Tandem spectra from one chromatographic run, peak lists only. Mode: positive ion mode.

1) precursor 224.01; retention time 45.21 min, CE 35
125.11 6
149.01 3
177.07 4
179.99 3
181.07 3
182.87 100
207.05 47

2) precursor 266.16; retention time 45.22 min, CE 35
136.16 27
149.85 100
168.32 24
223.79 48
230.58 62
249.01 68

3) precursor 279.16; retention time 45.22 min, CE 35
148.90 12
167.03 49
179.50 52
204.75 100
236.25 8
243.34 17
261.07 67

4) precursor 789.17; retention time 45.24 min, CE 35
240.97 68
300.60 54
397.95 67
736.16 100

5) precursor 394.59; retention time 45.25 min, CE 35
124.05 100
195.16 71
262.66 51
268.64 60
282.02 37
319.50 50

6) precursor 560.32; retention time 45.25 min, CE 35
515.24 47
519.75 13
524.74 63
543.24 100

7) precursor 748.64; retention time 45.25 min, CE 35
447.23 100

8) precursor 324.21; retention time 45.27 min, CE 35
212.00 3
268.23 100

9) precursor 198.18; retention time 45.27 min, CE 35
82.91 74
94.98 35
96.98 100
100.05 53
107.05 65
110.86 63
113.95 33
121.10 49
156.23 43
156.97 41

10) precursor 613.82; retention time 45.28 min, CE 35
446.79 100
455.02 91
570.32 51

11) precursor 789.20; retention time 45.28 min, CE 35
307.82 100

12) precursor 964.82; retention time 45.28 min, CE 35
409.53 59
625.54 100

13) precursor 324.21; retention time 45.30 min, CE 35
212.08 4
268.19 100

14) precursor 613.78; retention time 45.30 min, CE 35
242.29 37
550.16 56
551.67 54
594.99 80
595.91 100

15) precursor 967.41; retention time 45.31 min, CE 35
344.45 69
900.19 100
922.59 89

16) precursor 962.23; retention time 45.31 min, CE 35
873.63 100
944.25 100

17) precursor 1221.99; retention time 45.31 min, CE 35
653.26 18
745.91 30
858.30 27
977.92 43
978.60 45
990.29 85
991.39 94
1090.23 95
1183.58 100
1222.07 91

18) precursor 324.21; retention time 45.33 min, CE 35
268.17 100

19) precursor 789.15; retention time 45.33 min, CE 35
726.22 100
771.53 36
778.96 75

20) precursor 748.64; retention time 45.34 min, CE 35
502.22 21
576.32 9
602.33 14
690.38 10
724.20 100

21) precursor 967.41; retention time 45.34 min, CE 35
277.65 46
441.09 46
494.80 86
850.42 100

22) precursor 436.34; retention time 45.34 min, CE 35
126.89 35
152.98 37
245.04 61
279.05 44
339.10 60
391.23 21
400.97 100
418.27 73

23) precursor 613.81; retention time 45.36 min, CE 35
188.52 32
385.48 59
432.11 66
467.54 100

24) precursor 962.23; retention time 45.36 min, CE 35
491.35 86
722.68 100
774.21 64

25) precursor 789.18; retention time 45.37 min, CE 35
711.60 57
768.64 27
771.28 41
779.39 100

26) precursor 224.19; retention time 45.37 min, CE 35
160.66 14
180.03 13
182.88 100
192.87 23
200.76 8
206.14 5
207.05 65

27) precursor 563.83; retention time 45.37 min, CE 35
255.14 19
312.67 37
351.08 48
373.93 15
458.98 20
517.13 41
528.05 40
539.37 38
545.16 82
547.25 100

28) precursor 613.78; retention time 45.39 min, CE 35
224.91 58
451.05 13
499.00 31
560.79 14
572.28 18
577.13 41
594.51 53
595.20 12
613.85 100

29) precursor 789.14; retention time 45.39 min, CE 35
392.11 23
771.53 100

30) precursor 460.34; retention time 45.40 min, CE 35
297.24 20
379.01 100
406.05 10
415.36 20
419.61 31
441.94 18

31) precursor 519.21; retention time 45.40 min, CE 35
385.25 37
472.99 36
477.87 100

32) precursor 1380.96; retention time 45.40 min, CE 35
493.58 33
1376.67 100

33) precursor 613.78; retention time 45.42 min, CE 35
255.87 31
511.25 27
586.05 39
596.17 18
596.99 100

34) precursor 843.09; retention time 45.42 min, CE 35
698.40 100

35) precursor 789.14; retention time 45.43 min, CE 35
349.46 100
476.59 60
770.86 84

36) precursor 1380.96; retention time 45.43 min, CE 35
429.51 64
594.80 35
1286.96 100

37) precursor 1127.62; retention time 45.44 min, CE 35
993.42 100

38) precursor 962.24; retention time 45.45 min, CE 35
962.36 100

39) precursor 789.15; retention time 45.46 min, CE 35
770.64 100

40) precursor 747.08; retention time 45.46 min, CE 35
429.35 100

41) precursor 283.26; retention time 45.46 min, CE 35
149.03 31
162.73 65
226.98 100
247.47 70

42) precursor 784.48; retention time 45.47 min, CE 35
432.90 10
572.92 34
770.63 100

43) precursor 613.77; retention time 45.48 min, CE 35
503.10 35
567.65 38
582.56 57
595.26 100
596.11 23

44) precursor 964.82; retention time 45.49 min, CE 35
436.41 100
438.39 42
894.23 75
941.84 37

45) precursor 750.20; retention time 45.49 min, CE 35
686.78 100

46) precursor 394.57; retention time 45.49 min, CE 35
307.20 87
309.09 74
377.32 100

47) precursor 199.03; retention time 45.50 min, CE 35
82.99 36
95.94 16
97.07 47
107.04 51
134.93 24
140.14 19
157.96 100
163.09 86
178.30 20
181.16 92

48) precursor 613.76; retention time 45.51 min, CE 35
415.21 100
595.86 97

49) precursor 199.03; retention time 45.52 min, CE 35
68.97 4
82.78 5
85.01 7
95.13 5
98.01 11
118.80 13
141.19 6
157.96 16
169.30 17
180.97 100

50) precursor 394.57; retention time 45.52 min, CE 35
261.66 37
263.19 26
350.85 51
358.64 60
362.89 33
377.18 100

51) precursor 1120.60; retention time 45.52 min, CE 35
778.09 40
878.08 100
890.42 100

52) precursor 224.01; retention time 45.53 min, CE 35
182.86 100
206.10 27
207.00 67
209.02 14

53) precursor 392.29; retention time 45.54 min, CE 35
148.90 17
149.94 100
167.14 26
167.75 57
261.64 14
278.85 38
279.95 65
343.15 46
375.08 33
384.00 67

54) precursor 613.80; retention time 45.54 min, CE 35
227.09 55
550.79 100

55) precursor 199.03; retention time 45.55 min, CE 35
71.93 24
81.17 15
96.97 27
107.16 21
121.26 17
128.12 14
153.12 26
157.37 19
158.01 61
181.10 100

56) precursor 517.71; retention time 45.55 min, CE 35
276.60 100

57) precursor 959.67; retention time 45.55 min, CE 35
785.24 79
892.41 100

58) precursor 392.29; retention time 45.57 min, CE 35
149.17 49
150.15 32
167.06 100
167.90 17
225.46 21
276.28 20
280.08 52
329.24 21
343.46 15
374.55 28

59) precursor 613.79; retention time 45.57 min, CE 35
549.31 100

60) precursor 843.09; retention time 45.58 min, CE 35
392.10 69
747.11 99
824.65 100

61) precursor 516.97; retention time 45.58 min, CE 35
241.03 33
301.24 100
438.15 69
493.45 92
499.23 26
501.35 31

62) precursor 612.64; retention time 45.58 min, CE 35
324.46 26
470.94 18
553.01 19
571.10 100
572.08 17
594.21 15
595.54 18

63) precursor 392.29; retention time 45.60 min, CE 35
141.14 23
149.05 100
149.80 90
167.01 28
168.01 29
243.96 10
280.06 52
301.06 11
346.34 10
374.18 24

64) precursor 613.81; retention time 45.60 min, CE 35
200.79 81
455.27 100
482.81 27
516.87 68
576.41 82
596.28 37

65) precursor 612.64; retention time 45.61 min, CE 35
270.78 66
283.17 48
313.28 28
524.25 82
529.02 100
594.43 54
602.99 61

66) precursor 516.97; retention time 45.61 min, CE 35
298.25 28
499.12 100

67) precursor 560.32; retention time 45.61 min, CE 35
141.67 100
163.87 42
446.02 56

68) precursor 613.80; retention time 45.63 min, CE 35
401.73 68
539.48 100
562.56 60
595.82 82

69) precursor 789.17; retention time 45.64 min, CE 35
352.33 100
639.79 75

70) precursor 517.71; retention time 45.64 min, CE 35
268.97 38
325.87 54
367.49 75
385.47 19
415.05 100
476.48 53
494.31 55

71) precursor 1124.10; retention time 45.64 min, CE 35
803.86 52
1005.99 50
1019.90 100

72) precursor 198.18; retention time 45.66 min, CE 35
80.97 36
82.88 100
92.83 34
96.84 96
99.87 28
106.87 33
111.09 46
121.15 38
156.87 34
179.95 31

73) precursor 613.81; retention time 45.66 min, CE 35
335.93 8
568.88 43
575.50 8
577.11 10
596.04 100
609.94 18

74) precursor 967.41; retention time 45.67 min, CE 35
684.14 13
931.80 33
950.64 100

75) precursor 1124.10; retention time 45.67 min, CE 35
733.81 19
785.64 85
842.26 40
879.57 100
1123.83 63

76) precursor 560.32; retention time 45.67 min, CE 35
234.61 97
498.44 71
513.96 37
518.50 38
527.30 95
540.29 87
541.77 100
542.56 58

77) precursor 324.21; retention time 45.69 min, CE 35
268.22 100

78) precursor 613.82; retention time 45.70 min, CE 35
284.11 22
596.95 100
610.97 35

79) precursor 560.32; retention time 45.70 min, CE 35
464.49 100

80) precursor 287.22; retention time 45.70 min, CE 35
88.98 23
161.11 15
193.29 21
197.82 10
233.24 48
246.30 5
269.17 100

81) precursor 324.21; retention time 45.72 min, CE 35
268.15 100

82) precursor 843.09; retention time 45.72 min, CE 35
650.70 100

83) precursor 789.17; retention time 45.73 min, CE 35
659.03 100
762.05 66

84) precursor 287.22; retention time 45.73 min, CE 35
125.27 9
193.36 17
198.98 22
222.85 10
242.46 18
245.41 10
246.14 9
251.07 8
265.28 34
269.33 100

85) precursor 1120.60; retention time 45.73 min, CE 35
1022.03 100

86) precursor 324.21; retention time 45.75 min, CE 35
268.13 100

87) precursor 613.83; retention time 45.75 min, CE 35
323.04 100
441.92 37
493.42 41
522.20 24
595.95 21

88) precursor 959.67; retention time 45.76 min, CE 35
829.12 40
894.75 26
914.05 100

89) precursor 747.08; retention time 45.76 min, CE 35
703.20 35
704.79 100
737.77 61

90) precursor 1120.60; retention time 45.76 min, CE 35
757.23 29
890.33 23
1120.49 100

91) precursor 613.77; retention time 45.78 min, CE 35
326.76 61
382.19 54
473.22 100

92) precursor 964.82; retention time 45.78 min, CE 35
717.98 13
853.66 22
864.41 11
929.36 28
942.22 100
946.80 19

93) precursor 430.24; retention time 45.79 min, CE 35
216.13 100
225.08 9
254.95 9
275.38 10
331.03 6
342.25 11
406.29 6
420.77 16

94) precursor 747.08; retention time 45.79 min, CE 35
736.90 100
739.37 64
747.44 60

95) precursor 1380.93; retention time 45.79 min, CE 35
566.21 73
1034.51 35
1085.76 31
1188.45 16
1291.77 100
1361.69 25

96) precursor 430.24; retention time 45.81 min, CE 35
216.13 100
394.52 3
411.47 5
412.53 7
413.44 12

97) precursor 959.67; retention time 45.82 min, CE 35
296.51 35
650.79 100
854.71 44

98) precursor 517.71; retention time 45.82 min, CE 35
218.91 40
471.75 100
482.03 34
499.17 33

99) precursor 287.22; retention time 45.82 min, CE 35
160.20 34
167.37 26
189.09 25
211.22 16
246.06 21
269.10 100

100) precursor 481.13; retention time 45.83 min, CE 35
435.53 100
436.99 33
451.54 23
464.25 33
472.49 52

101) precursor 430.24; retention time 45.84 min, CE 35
176.25 4
216.13 100
217.24 5
242.07 7
255.01 3
298.32 13
394.64 5
411.43 6

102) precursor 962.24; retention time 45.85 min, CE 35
327.86 100

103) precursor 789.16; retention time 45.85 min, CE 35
357.77 89
433.86 37
771.68 100

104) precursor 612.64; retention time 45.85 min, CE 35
291.29 100
373.37 71
402.86 100

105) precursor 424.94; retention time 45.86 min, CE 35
209.31 31
343.23 100
389.05 96
406.20 38

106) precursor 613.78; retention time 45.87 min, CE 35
454.99 64
530.83 100
561.81 60
602.04 40

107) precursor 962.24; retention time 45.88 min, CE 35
340.95 100
847.61 68

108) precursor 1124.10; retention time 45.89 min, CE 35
395.15 27
748.02 42
990.80 100
991.96 17

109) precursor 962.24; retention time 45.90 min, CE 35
918.65 48
925.97 40
931.06 94
947.07 100

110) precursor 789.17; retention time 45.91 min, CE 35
637.49 100
693.54 98
742.79 38
752.94 58

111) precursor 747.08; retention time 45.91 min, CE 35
666.17 32
695.03 100
698.70 17

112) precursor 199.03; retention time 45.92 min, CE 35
93.02 24
96.97 67
98.02 36
106.80 58
108.95 21
121.17 22
134.80 23
158.02 100
163.24 23
181.19 26

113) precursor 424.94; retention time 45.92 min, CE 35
124.99 49
307.94 35
309.38 44
326.72 36
364.41 13
382.68 48
407.50 100
416.39 71

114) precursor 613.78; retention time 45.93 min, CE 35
381.50 100
526.87 34
596.60 70

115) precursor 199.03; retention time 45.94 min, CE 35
69.03 7
84.05 18
94.99 9
106.95 27
122.07 16
134.91 12
138.71 13
157.82 100
162.80 17
181.05 60

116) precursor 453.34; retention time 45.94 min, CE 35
225.96 4
406.87 3
435.47 100

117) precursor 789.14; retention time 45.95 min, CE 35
639.70 18
679.29 99
722.75 100
761.72 51
766.84 97

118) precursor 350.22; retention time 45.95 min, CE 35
114.94 29
155.01 48
172.93 20
212.67 21
241.00 43
301.42 20
309.23 30
332.03 100
333.30 22
339.73 26

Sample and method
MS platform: LTQ-FT (Thermo Fisher Scientific)
Sample: blank or medium control
Dataset: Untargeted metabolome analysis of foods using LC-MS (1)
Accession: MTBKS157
